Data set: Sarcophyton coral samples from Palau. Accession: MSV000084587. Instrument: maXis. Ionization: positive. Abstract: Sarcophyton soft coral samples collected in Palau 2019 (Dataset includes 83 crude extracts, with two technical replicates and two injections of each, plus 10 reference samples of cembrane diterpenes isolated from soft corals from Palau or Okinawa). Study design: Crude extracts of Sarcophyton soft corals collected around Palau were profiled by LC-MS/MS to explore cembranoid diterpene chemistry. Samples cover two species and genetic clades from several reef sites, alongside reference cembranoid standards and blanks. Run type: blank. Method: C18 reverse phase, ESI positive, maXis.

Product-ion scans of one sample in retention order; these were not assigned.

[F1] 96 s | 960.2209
325.204 (0.12);
326.211 (0.07);
327.217 (0.04);
337.168 (0.09);
338.170 (0.02);
339.183 (0.58);
340.185 (0.13);
341.198 (0.65);
342.202 (0.14);
343.217 (0.12);
344.218 (0.04);
345.231 (0.02);
383.212 (0.02);
622.034 (0.08);
644.010 (1.00);
645.015 (0.10);
760.836 (0.02)

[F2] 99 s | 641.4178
288.906 (0.02);
323.186 (0.03);
325.204 (1.00);
326.207 (0.21);
327.132 (0.02);
327.219 (0.41);
328.224 (0.07);
337.172 (0.05);
338.170 (0.02);
339.185 (0.33);
340.188 (0.07);
341.198 (0.35);
342.205 (0.02);
343.209 (0.07);
454.841 (0.02);
602.022 (0.08);
603.018 (0.02);
622.024 (0.03)

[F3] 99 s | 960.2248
325.202 (0.05);
337.166 (0.08);
339.184 (0.76);
340.189 (0.14);
341.199 (0.99);
342.202 (0.18);
343.216 (0.21);
344.221 (0.03);
353.171 (0.03);
355.183 (0.03);
357.200 (0.08);
622.021 (0.04);
644.009 (1.00);
645.010 (0.10);
646.017 (0.03);
734.875 (0.04);
744.694 (0.03);
866.687 (0.03)

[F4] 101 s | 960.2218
325.205 (0.08);
326.207 (0.03);
337.169 (0.12);
338.168 (0.04);
339.183 (0.68);
340.188 (0.19);
341.200 (0.69);
342.201 (0.12);
343.215 (0.14);
344.221 (0.04);
345.230 (0.03);
357.191 (0.07);
622.032 (0.03);
644.009 (1.00);
645.021 (0.14);
646.000 (0.04);
815.909 (0.03);
946.555 (0.02)

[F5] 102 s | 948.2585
226.933 (0.01);
325.204 (0.95);
326.207 (0.28);
327.094 (0.01);
327.219 (1.00);
328.223 (0.23);
329.230 (0.05);
339.182 (0.01);
345.234 (0.04);
346.227 (0.01);
357.196 (0.02);
366.232 (0.01);
622.029 (0.01);
644.011 (0.47);
645.016 (0.08);
646.022 (0.03)

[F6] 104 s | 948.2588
226.938 (0.01);
263.167 (0.01);
325.204 (0.81);
326.207 (0.19);
327.219 (1.00);
328.223 (0.26);
329.230 (0.07);
330.233 (0.01);
341.198 (0.02);
345.229 (0.03);
644.011 (0.43);
645.013 (0.07)

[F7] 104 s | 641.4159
325.204 (1.00);
326.208 (0.20);
327.220 (0.39);
328.224 (0.10);
337.169 (0.03);
339.182 (0.24);
340.186 (0.05);
341.197 (0.24);
342.203 (0.03);
343.218 (0.07);
345.224 (0.01);
562.196 (0.01);
582.027 (0.03);
602.021 (0.06);
603.039 (0.01);
622.061 (0.02)

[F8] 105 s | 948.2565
323.178 (0.02);
325.205 (0.87);
326.208 (0.17);
327.219 (1.00);
328.224 (0.22);
329.233 (0.05);
346.226 (0.01);
622.040 (0.01);
644.009 (0.33);
645.014 (0.06);
646.024 (0.01);
685.271 (0.01);
820.941 (0.01)

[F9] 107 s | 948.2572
325.204 (0.74);
326.208 (0.17);
327.220 (1.00);
328.224 (0.19);
329.230 (0.03);
339.185 (0.02);
342.202 (0.01);
345.223 (0.01);
622.019 (0.02);
643.945 (0.01);
644.012 (0.32);
645.018 (0.04);
818.639 (0.01)

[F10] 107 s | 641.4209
323.188 (0.02);
325.155 (0.01);
325.205 (1.00);
326.208 (0.20);
327.218 (0.34);
328.224 (0.04);
329.130 (0.01);
337.168 (0.05);
339.185 (0.21);
340.185 (0.04);
341.199 (0.17);
342.197 (0.01);
343.211 (0.04);
357.190 (0.01);
518.001 (0.01);
538.005 (0.01);
602.025 (0.04);
622.028 (0.02)

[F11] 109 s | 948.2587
90.948 (0.02);
95.023 (0.01);
325.204 (0.94);
326.209 (0.22);
327.219 (1.00);
328.222 (0.21);
329.234 (0.05);
339.179 (0.02);
341.206 (0.02);
343.207 (0.01);
345.233 (0.03);
355.176 (0.01);
579.918 (0.01);
622.028 (0.02);
644.013 (0.32);
645.014 (0.05);
655.477 (0.01)

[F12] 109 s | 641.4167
323.192 (0.02);
325.205 (1.00);
326.207 (0.25);
327.220 (0.46);
328.224 (0.05);
337.169 (0.06);
338.163 (0.02);
339.183 (0.34);
340.189 (0.08);
341.200 (0.28);
342.200 (0.03);
343.214 (0.06);
344.216 (0.03);
357.195 (0.03);
582.022 (0.02);
602.027 (0.05);
603.033 (0.02);
622.017 (0.02)

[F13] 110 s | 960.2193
323.182 (0.03);
325.204 (0.13);
326.207 (0.03);
327.213 (0.03);
337.169 (0.10);
339.183 (0.99);
340.186 (0.11);
341.200 (1.00);
342.205 (0.23);
343.216 (0.24);
344.217 (0.06);
357.195 (0.04);
359.209 (0.04);
587.577 (0.03);
644.011 (0.90);
645.016 (0.11)

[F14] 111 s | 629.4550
317.165 (0.02);
323.187 (0.01);
325.204 (1.00);
326.206 (0.21);
327.218 (0.40);
328.222 (0.09);
329.234 (0.01);
622.026 (0.02)

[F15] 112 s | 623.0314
269.923 (0.04);
289.932 (0.05);
331.944 (0.10);
351.951 (0.06);
353.947 (0.04);
393.964 (0.16);
413.972 (0.11);
415.966 (0.12);
455.983 (0.16);
457.979 (0.04);
475.989 (0.19);
477.985 (0.32);
540.004 (0.85);
541.008 (0.09);
558.016 (0.30);
623.031 (1.00)

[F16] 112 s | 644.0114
325.204 (1.00);
326.207 (0.26);
327.219 (0.63);
328.222 (0.08);
329.197 (0.02);
337.170 (0.03);
339.145 (0.02);
339.181 (0.32);
340.185 (0.06);
341.199 (0.41);
342.203 (0.10);
343.216 (0.15);
344.182 (0.02);
344.219 (0.04);
345.228 (0.04);
359.184 (0.02);
602.019 (0.06);
644.010 (0.25)

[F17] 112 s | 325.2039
114.895 (0.07);
119.060 (0.05);
130.978 (0.06);
145.079 (0.07);
206.929 (0.05);
300.107 (0.05);
323.136 (0.06);
325.203 (1.00)

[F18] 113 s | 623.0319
269.923 (0.05);
287.935 (0.04);
289.932 (0.06);
329.948 (0.04);
331.946 (0.10);
333.938 (0.04);
351.951 (0.07);
393.963 (0.22);
413.971 (0.13);
415.968 (0.13);
455.982 (0.18);
457.978 (0.05);
475.991 (0.19);
477.985 (0.34);
540.004 (0.91);
541.008 (0.09);
558.014 (0.28);
623.032 (1.00)

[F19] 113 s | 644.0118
325.203 (1.00);
326.208 (0.27);
327.219 (0.54);
328.224 (0.14);
329.232 (0.03);
337.166 (0.06);
339.183 (0.33);
340.188 (0.08);
341.201 (0.49);
342.203 (0.06);
343.215 (0.12);
344.220 (0.03);
345.231 (0.05);
582.015 (0.02);
602.024 (0.10);
603.023 (0.02);
622.034 (0.02);
644.014 (0.21)

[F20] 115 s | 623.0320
269.923 (0.04);
289.931 (0.06);
331.944 (0.09);
351.951 (0.06);
353.948 (0.04);
373.956 (0.04);
393.964 (0.17);
413.971 (0.12);
415.966 (0.11);
455.983 (0.16);
457.978 (0.05);
475.991 (0.20);
477.986 (0.34);
540.004 (0.85);
541.007 (0.10);
558.015 (0.27);
623.032 (1.00)

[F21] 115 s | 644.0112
325.205 (1.00);
326.207 (0.20);
327.219 (0.52);
328.224 (0.10);
329.234 (0.01);
337.168 (0.03);
338.167 (0.02);
339.183 (0.31);
340.188 (0.14);
341.201 (0.36);
342.201 (0.10);
343.213 (0.17);
344.223 (0.05);
345.226 (0.03);
539.135 (0.01);
602.021 (0.08);
622.027 (0.01);
644.013 (0.20)

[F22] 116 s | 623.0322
269.925 (0.04);
289.931 (0.06);
290.916 (0.04);
329.948 (0.04);
331.944 (0.10);
351.951 (0.09);
353.948 (0.04);
393.964 (0.20);
413.970 (0.11);
415.967 (0.13);
455.983 (0.19);
457.979 (0.06);
475.990 (0.20);
477.985 (0.37);
540.004 (0.90);
541.007 (0.10);
558.015 (0.30);
623.032 (1.00)

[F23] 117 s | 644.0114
325.203 (1.00);
326.208 (0.20);
327.220 (0.59);
328.223 (0.11);
337.171 (0.03);
339.184 (0.34);
340.187 (0.09);
341.152 (0.02);
341.199 (0.44);
342.200 (0.05);
343.214 (0.19);
344.221 (0.03);
345.229 (0.05);
357.196 (0.03);
453.998 (0.02);
602.017 (0.06);
603.023 (0.02);
644.012 (0.17)

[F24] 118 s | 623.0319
289.931 (0.05);
290.916 (0.04);
329.949 (0.04);
331.944 (0.11);
351.951 (0.08);
353.947 (0.04);
373.957 (0.04);
393.964 (0.16);
413.971 (0.12);
415.966 (0.10);
455.983 (0.16);
457.979 (0.05);
475.990 (0.17);
477.985 (0.31);
540.004 (0.82);
541.006 (0.09);
558.015 (0.27);
623.031 (1.00)

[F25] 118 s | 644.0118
158.942 (0.02);
325.203 (1.00);
326.207 (0.31);
327.220 (0.58);
328.222 (0.13);
329.237 (0.04);
338.167 (0.02);
339.183 (0.20);
340.190 (0.07);
341.162 (0.04);
341.200 (0.36);
342.199 (0.13);
343.214 (0.19);
345.229 (0.03);
582.015 (0.02);
602.021 (0.07);
622.020 (0.02);
644.011 (0.22)

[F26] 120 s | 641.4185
324.189 (0.02);
325.204 (1.00);
326.207 (0.21);
327.220 (0.42);
328.224 (0.08);
329.207 (0.02);
337.169 (0.05);
338.169 (0.02);
339.184 (0.23);
340.188 (0.07);
341.200 (0.17);
342.206 (0.03);
343.212 (0.06);
366.862 (0.01);
540.013 (0.01);
602.022 (0.08);
603.023 (0.01);
622.027 (0.02)

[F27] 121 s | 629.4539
204.963 (0.01);
220.917 (0.02);
225.026 (0.01);
315.144 (0.02);
320.947 (0.01);
323.191 (0.03);
325.204 (1.00);
326.207 (0.22);
327.137 (0.02);
327.218 (0.57);
328.223 (0.10);
622.027 (0.01);
626.047 (0.01)

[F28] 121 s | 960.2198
325.206 (0.14);
327.229 (0.05);
337.169 (0.05);
338.171 (0.04);
339.185 (0.86);
340.186 (0.16);
341.199 (0.90);
342.205 (0.16);
343.213 (0.20);
345.231 (0.06);
357.195 (0.11);
358.197 (0.04);
603.030 (0.03);
623.023 (0.03);
625.867 (0.04);
644.011 (1.00);
645.017 (0.18);
811.204 (0.03)

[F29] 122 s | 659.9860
325.203 (0.27);
326.203 (0.11);
327.219 (0.11);
339.186 (0.32);
341.198 (1.00);
342.208 (0.13);
343.213 (0.46);
344.221 (0.20);
345.236 (0.08);
353.200 (0.29);
354.197 (0.10);
355.179 (0.53);
356.185 (0.16);
357.160 (0.12);
357.196 (0.35);
358.200 (0.11);
359.213 (0.13);
622.031 (0.11)

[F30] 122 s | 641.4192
203.097 (0.01);
323.190 (0.01);
325.116 (0.02);
325.204 (1.00);
326.207 (0.22);
327.219 (0.39);
328.225 (0.08);
337.171 (0.03);
339.185 (0.21);
340.187 (0.07);
341.161 (0.02);
341.199 (0.21);
342.199 (0.03);
343.218 (0.03);
357.199 (0.01);
602.017 (0.05);
603.027 (0.02)

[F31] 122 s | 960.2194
325.203 (0.12);
327.220 (0.05);
337.167 (0.10);
339.183 (0.62);
340.155 (0.03);
340.186 (0.24);
341.200 (0.95);
342.201 (0.18);
343.213 (0.16);
345.195 (0.03);
357.200 (0.07);
371.211 (0.03);
644.009 (1.00);
645.021 (0.16);
646.020 (0.03);
685.733 (0.03)

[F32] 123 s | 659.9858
325.203 (0.66);
326.211 (0.20);
327.223 (0.31);
329.232 (0.09);
339.184 (0.27);
340.186 (0.15);
341.200 (1.00);
342.203 (0.40);
343.214 (0.75);
344.222 (0.11);
345.227 (0.13);
353.199 (0.35);
355.179 (0.66);
356.175 (0.22);
357.198 (0.53);
358.196 (0.17);
359.209 (0.27);
602.027 (0.09)

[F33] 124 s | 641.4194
230.895 (0.02);
323.187 (0.05);
324.848 (0.01);
325.204 (1.00);
326.207 (0.20);
327.220 (0.45);
328.222 (0.05);
337.168 (0.04);
339.183 (0.31);
340.185 (0.04);
341.200 (0.29);
342.205 (0.02);
343.214 (0.05);
357.195 (0.03);
393.921 (0.02);
602.021 (0.07);
603.018 (0.01);
622.036 (0.02)

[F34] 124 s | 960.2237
325.203 (0.15);
327.222 (0.04);
337.171 (0.11);
338.169 (0.04);
339.186 (0.83);
340.186 (0.24);
341.200 (0.86);
342.203 (0.11);
343.183 (0.04);
343.218 (0.26);
344.222 (0.03);
345.231 (0.03);
355.183 (0.03);
357.198 (0.04);
622.029 (0.03);
644.011 (1.00);
645.015 (0.16);
832.699 (0.03)

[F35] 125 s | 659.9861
325.204 (0.41);
326.206 (0.11);
327.219 (0.25);
339.185 (0.29);
340.188 (0.08);
341.199 (1.00);
342.202 (0.24);
343.216 (0.50);
344.214 (0.14);
345.228 (0.11);
353.201 (0.27);
355.178 (0.64);
355.217 (0.11);
356.185 (0.29);
357.156 (0.07);
357.194 (0.23);
359.207 (0.10);
602.024 (0.08)

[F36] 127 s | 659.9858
325.207 (0.29);
327.215 (0.16);
339.182 (0.24);
340.191 (0.09);
341.198 (1.00);
342.203 (0.26);
343.213 (0.50);
344.218 (0.15);
345.228 (0.09);
353.198 (0.30);
354.207 (0.10);
355.180 (0.79);
356.223 (0.11);
357.194 (0.43);
358.197 (0.10);
359.181 (0.07);
359.207 (0.10);
361.224 (0.06)

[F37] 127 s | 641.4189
322.243 (0.02);
323.186 (0.04);
325.204 (1.00);
326.206 (0.21);
327.219 (0.38);
328.186 (0.01);
328.224 (0.06);
336.877 (0.01);
337.166 (0.05);
339.184 (0.27);
340.187 (0.05);
341.198 (0.20);
342.198 (0.02);
343.213 (0.06);
344.217 (0.02);
461.141 (0.01);
602.018 (0.08);
603.031 (0.03)

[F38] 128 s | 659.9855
325.204 (0.28);
326.206 (0.16);
327.220 (0.27);
339.184 (0.20);
340.182 (0.08);
341.199 (1.00);
342.201 (0.27);
343.212 (0.56);
344.220 (0.07);
345.229 (0.18);
353.200 (0.18);
355.178 (0.49);
356.180 (0.26);
357.159 (0.12);
357.193 (0.56);
358.200 (0.12);
361.225 (0.06);
602.022 (0.14)

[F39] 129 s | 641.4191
323.186 (0.03);
325.204 (1.00);
326.207 (0.26);
327.186 (0.03);
327.221 (0.44);
328.221 (0.09);
337.166 (0.05);
339.182 (0.29);
340.188 (0.08);
341.201 (0.23);
342.203 (0.06);
343.218 (0.05);
345.229 (0.02);
357.193 (0.02);
359.206 (0.02);
602.022 (0.11);
603.021 (0.02);
622.030 (0.03)

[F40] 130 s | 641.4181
323.199 (0.02);
324.881 (0.02);
325.204 (1.00);
326.206 (0.22);
327.219 (0.47);
328.226 (0.07);
337.174 (0.04);
339.184 (0.37);
340.187 (0.11);
341.200 (0.32);
342.201 (0.04);
343.216 (0.06);
357.191 (0.02);
411.026 (0.01);
433.147 (0.01);
602.021 (0.07);
622.035 (0.02)

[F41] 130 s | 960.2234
325.205 (0.17);
327.219 (0.07);
337.169 (0.15);
339.183 (0.71);
340.185 (0.24);
341.199 (0.80);
342.202 (0.13);
343.181 (0.05);
343.217 (0.20);
355.182 (0.03);
357.201 (0.09);
358.195 (0.05);
359.208 (0.04);
553.764 (0.03);
622.031 (0.04);
644.011 (1.00);
645.012 (0.10)

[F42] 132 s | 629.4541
158.943 (0.02);
315.096 (0.01);
323.189 (0.03);
325.204 (1.00);
326.207 (0.16);
327.220 (0.46);
328.222 (0.10);
329.234 (0.01);
345.231 (0.02)

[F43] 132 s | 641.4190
312.808 (0.01);
323.142 (0.02);
323.185 (0.04);
325.204 (1.00);
326.206 (0.25);
327.220 (0.31);
328.218 (0.05);
337.165 (0.05);
339.184 (0.22);
340.187 (0.05);
341.199 (0.25);
342.200 (0.04);
343.211 (0.03);
345.234 (0.02);
357.188 (0.02);
542.016 (0.01);
602.019 (0.06);
622.029 (0.02)

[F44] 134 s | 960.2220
325.201 (0.13);
326.207 (0.04);
327.226 (0.02);
337.169 (0.09);
339.183 (0.75);
340.188 (0.16);
341.200 (0.59);
342.199 (0.12);
343.213 (0.15);
344.221 (0.04);
357.194 (0.06);
622.022 (0.03);
623.029 (0.02);
644.011 (1.00);
645.015 (0.13)

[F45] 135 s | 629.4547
274.902 (0.01);
323.187 (0.02);
325.204 (1.00);
326.207 (0.17);
327.219 (0.51);
328.222 (0.07);
329.233 (0.02);
341.204 (0.01);
390.196 (0.01)

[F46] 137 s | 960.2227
325.205 (0.15);
327.216 (0.06);
337.166 (0.13);
339.184 (0.69);
340.187 (0.19);
341.201 (0.80);
342.202 (0.18);
343.214 (0.21);
357.194 (0.05);
622.034 (0.04);
644.013 (1.00);
645.015 (0.12);
646.015 (0.05);
688.761 (0.03)

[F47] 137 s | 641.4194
323.181 (0.04);
325.203 (1.00);
325.916 (0.02);
326.208 (0.22);
327.218 (0.39);
328.223 (0.07);
329.239 (0.03);
337.171 (0.04);
339.183 (0.29);
340.190 (0.05);
341.202 (0.26);
343.216 (0.07);
344.214 (0.03);
542.015 (0.02);
582.026 (0.02);
602.023 (0.07);
622.022 (0.02);
637.969 (0.02)

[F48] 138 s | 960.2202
288.896 (0.03);
325.206 (0.12);
327.220 (0.03);
337.167 (0.07);
339.183 (0.57);
340.190 (0.20);
341.201 (0.68);
342.202 (0.12);
343.215 (0.15);
345.235 (0.03);
355.180 (0.03);
357.198 (0.06);
622.033 (0.05);
644.012 (1.00);
645.014 (0.11)

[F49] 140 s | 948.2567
323.194 (0.01);
325.204 (0.89);
326.206 (0.20);
327.220 (1.00);
328.224 (0.25);
329.231 (0.04);
330.241 (0.02);
345.231 (0.03);
368.247 (0.01);
622.032 (0.02);
644.009 (0.44);
645.013 (0.09);
646.034 (0.01)

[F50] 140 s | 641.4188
323.191 (0.03);
325.205 (1.00);
326.206 (0.15);
327.219 (0.39);
328.223 (0.08);
329.236 (0.02);
337.169 (0.11);
339.145 (0.04);
339.184 (0.34);
340.186 (0.09);
341.200 (0.37);
342.197 (0.04);
343.210 (0.06);
353.189 (0.02);
518.011 (0.02);
577.137 (0.02);
602.025 (0.05);
622.034 (0.05)

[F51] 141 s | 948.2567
325.203 (0.96);
326.207 (0.22);
327.220 (1.00);
328.223 (0.28);
329.229 (0.08);
341.200 (0.02);
343.218 (0.02);
345.232 (0.05);
644.011 (0.42);
645.015 (0.07)

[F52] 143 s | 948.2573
80.918 (0.01);
90.947 (0.01);
323.187 (0.01);
325.203 (1.00);
326.208 (0.19);
327.220 (0.87);
328.222 (0.26);
329.236 (0.03);
339.184 (0.02);
345.227 (0.02);
346.232 (0.02);
622.019 (0.01);
644.011 (0.40);
645.010 (0.06);
646.022 (0.01)

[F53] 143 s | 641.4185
323.190 (0.02);
325.205 (1.00);
326.208 (0.20);
327.220 (0.39);
328.179 (0.02);
328.231 (0.03);
329.230 (0.02);
337.166 (0.04);
338.172 (0.02);
339.185 (0.33);
340.186 (0.04);
341.197 (0.29);
342.198 (0.04);
343.216 (0.02);
582.012 (0.02);
602.017 (0.09);
603.024 (0.02);
622.024 (0.05)

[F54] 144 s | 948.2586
202.986 (0.01);
325.204 (0.93);
326.207 (0.17);
327.168 (0.02);
327.220 (1.00);
328.224 (0.18);
329.231 (0.04);
330.238 (0.01);
339.183 (0.02);
343.215 (0.01);
345.231 (0.03);
644.010 (0.36);
645.020 (0.06);
646.016 (0.02)

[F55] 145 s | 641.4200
323.189 (0.02);
325.204 (1.00);
326.209 (0.25);
327.218 (0.46);
328.223 (0.08);
337.169 (0.05);
339.185 (0.30);
340.185 (0.04);
341.200 (0.30);
342.202 (0.03);
343.215 (0.07);
345.227 (0.02);
357.200 (0.02);
359.186 (0.02);
541.977 (0.02);
602.020 (0.13);
603.027 (0.03);
622.035 (0.02)

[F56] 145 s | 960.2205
226.937 (0.04);
325.203 (0.12);
326.213 (0.03);
337.167 (0.08);
338.171 (0.04);
339.185 (0.86);
340.189 (0.27);
341.198 (0.71);
342.206 (0.18);
343.216 (0.14);
344.217 (0.04);
357.193 (0.10);
554.735 (0.03);
625.920 (0.03);
644.014 (1.00);
645.014 (0.16);
784.539 (0.04);
817.954 (0.03)

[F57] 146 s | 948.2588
323.198 (0.01);
325.204 (0.88);
326.210 (0.15);
327.220 (1.00);
328.224 (0.32);
329.228 (0.05);
345.233 (0.05);
346.235 (0.01);
353.201 (0.01);
358.220 (0.01);
570.764 (0.01);
644.011 (0.41);
645.016 (0.08)

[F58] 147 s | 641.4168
323.193 (0.04);
324.189 (0.02);
325.204 (1.00);
326.206 (0.18);
327.219 (0.38);
328.222 (0.06);
337.168 (0.04);
339.185 (0.23);
340.188 (0.07);
341.199 (0.22);
343.215 (0.03);
344.223 (0.02);
355.174 (0.01);
357.194 (0.01);
438.846 (0.01);
582.014 (0.02);
602.016 (0.08);
622.029 (0.03)

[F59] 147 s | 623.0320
269.924 (0.04);
289.931 (0.06);
291.927 (0.04);
331.943 (0.09);
351.952 (0.08);
353.947 (0.04);
373.957 (0.04);
393.964 (0.20);
413.971 (0.13);
415.966 (0.12);
455.983 (0.17);
457.979 (0.06);
475.989 (0.20);
477.986 (0.32);
540.004 (0.86);
541.008 (0.09);
558.015 (0.28);
623.031 (1.00)

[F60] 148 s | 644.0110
323.185 (0.02);
325.204 (1.00);
326.206 (0.28);
327.219 (0.68);
328.187 (0.02);
328.224 (0.13);
339.184 (0.33);
340.186 (0.08);
341.198 (0.46);
342.202 (0.11);
343.175 (0.03);
343.213 (0.17);
344.216 (0.03);
345.229 (0.05);
602.016 (0.05);
603.026 (0.02);
622.025 (0.02);
644.010 (0.19)
